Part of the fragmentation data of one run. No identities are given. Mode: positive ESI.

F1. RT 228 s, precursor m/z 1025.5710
245.114 55
373.168 78
583.323 153
653.398 85
781.460 424
782.463 201
827.428 702
828.431 362
829.435 89
1025.567 999

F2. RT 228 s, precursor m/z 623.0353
393.972 183
413.977 96
415.971 101
455.987 154
475.993 172
477.988 248
540.007 806
541.010 107
558.017 305
623.031 999

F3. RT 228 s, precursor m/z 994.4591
233.130 123
261.123 326
376.188 999
377.192 334
506.186 201
591.274 155
619.270 458
620.265 106
879.406 164
994.451 210

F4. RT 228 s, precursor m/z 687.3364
213.123 248
214.124 104
217.075 115
229.155 999
230.116 110
230.159 181
288.115 125
344.186 96
440.250 203
619.269 93

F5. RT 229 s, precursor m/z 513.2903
171.149 210
199.144 97
227.103 55
245.113 999
246.116 114
342.181 130
427.270 62
455.265 204
456.268 59
472.291 94

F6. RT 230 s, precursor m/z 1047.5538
213.129 107
313.059 60
340.164 62
412.225 62
453.244 74
594.322 75
905.394 62
976.227 81
1027.565 58
1047.549 999

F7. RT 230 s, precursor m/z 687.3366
212.103 169
217.080 87
229.155 999
230.157 86
288.120 84
343.198 38
423.228 34
440.247 217
441.248 67
647.307 38

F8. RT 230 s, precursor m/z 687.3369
212.103 148
217.082 123
229.155 999
230.158 101
288.119 89
343.199 45
440.251 310
441.250 69
534.220 45
619.274 38

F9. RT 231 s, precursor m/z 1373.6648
168.061 63
440.249 172
553.326 75
554.345 66
934.418 99
935.418 143
936.420 71
986.417 49
1146.541 49
1373.664 999

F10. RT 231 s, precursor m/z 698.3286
212.102 94
217.082 220
229.155 999
230.159 135
231.158 50
288.119 216
440.251 289
441.260 56
462.241 54
698.331 51

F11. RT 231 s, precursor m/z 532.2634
146.024 146
183.145 92
229.156 999
230.160 172
244.132 99
245.125 151
259.112 115
277.062 92
302.148 91
532.258 117

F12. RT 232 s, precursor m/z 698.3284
212.106 70
217.080 340
229.155 999
230.110 141
230.158 184
288.117 199
343.199 79
440.249 274
441.254 91
462.243 82

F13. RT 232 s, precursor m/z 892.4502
230.111 80
244.134 62
323.174 124
428.213 999
429.213 106
430.213 75
575.282 68
684.329 70
889.439 55
889.495 59

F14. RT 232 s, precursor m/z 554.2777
136.075 208
213.087 144
217.132 151
230.114 999
231.117 340
245.129 134
252.135 140
263.144 130
337.224 253
365.219 171

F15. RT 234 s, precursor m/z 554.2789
116.072 178
136.075 278
183.150 111
213.086 143
230.112 999
231.117 307
235.145 214
236.146 98
337.225 244
365.220 154

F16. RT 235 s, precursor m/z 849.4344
215.139 189
230.119 99
231.117 70
245.107 101
323.170 62
324.166 66
341.179 999
342.181 315
343.185 90
620.299 71

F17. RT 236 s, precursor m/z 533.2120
105.001 72
146.026 214
183.149 100
197.126 83
211.142 57
220.119 59
229.064 246
229.155 999
230.158 134
277.071 156

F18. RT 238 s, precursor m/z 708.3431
212.103 132
226.118 109
229.156 999
230.113 506
231.111 141
428.214 347
440.254 284
441.256 109
442.250 122
647.310 177

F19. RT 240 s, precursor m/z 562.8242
171.149 889
199.109 745
199.145 735
227.102 798
230.115 456
245.116 581
263.140 273
342.182 341
344.183 999
455.269 330

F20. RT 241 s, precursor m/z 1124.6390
344.180 62
472.235 104
583.325 77
653.403 53
781.460 283
782.461 151
926.492 365
927.500 255
928.498 48
1124.633 999

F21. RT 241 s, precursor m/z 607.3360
116.072 104
133.064 124
185.165 137
213.156 303
229.157 125
230.115 999
231.118 161
244.127 110
263.144 111
365.216 173

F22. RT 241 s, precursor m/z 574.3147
171.150 999
199.145 693
227.105 200
230.113 284
344.181 458
345.184 139
426.217 139
474.744 879
475.247 409
475.745 153

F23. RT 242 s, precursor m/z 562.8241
171.149 577
199.108 371
199.144 336
227.103 614
245.116 215
292.166 179
342.181 208
344.181 999
345.185 182
455.265 344

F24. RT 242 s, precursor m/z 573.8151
171.150 550
199.145 472
227.103 226
230.115 140
344.183 423
345.185 123
426.217 147
474.743 999
475.246 559
475.744 139

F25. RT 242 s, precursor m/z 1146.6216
229.154 66
594.331 109
595.339 82
773.386 63
860.380 60
914.500 59
1142.563 53
1143.562 66
1143.634 57
1146.615 999

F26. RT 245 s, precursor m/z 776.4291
229.154 54
230.114 179
245.114 999
331.158 70
395.266 57
583.318 88
709.414 67
725.421 161
726.430 62
774.395 49

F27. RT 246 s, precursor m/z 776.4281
230.115 71
245.114 999
246.116 208
296.198 60
331.166 116
583.320 122
626.351 58
708.405 58
725.420 258
726.420 123

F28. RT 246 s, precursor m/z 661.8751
86.097 43
116.071 48
230.115 59
245.113 999
246.118 155
397.245 92
496.324 113
497.317 73
583.327 121
584.328 55

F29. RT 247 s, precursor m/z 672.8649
226.118 98
229.153 132
245.111 999
246.119 181
298.175 387
397.229 96
473.271 442
474.276 176
496.311 150
583.327 97

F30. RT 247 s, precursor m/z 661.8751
245.113 999
246.117 123
247.120 48
344.181 44
397.241 76
455.266 46
496.314 124
497.319 38
583.325 109
584.328 49

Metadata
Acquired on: maXis
Sample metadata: treatment: Glycocholic acid; setting: bioreactor; time: 6 h
Study: Bile Acid Bioreactor Samples
Tags: Bile Acids
Repository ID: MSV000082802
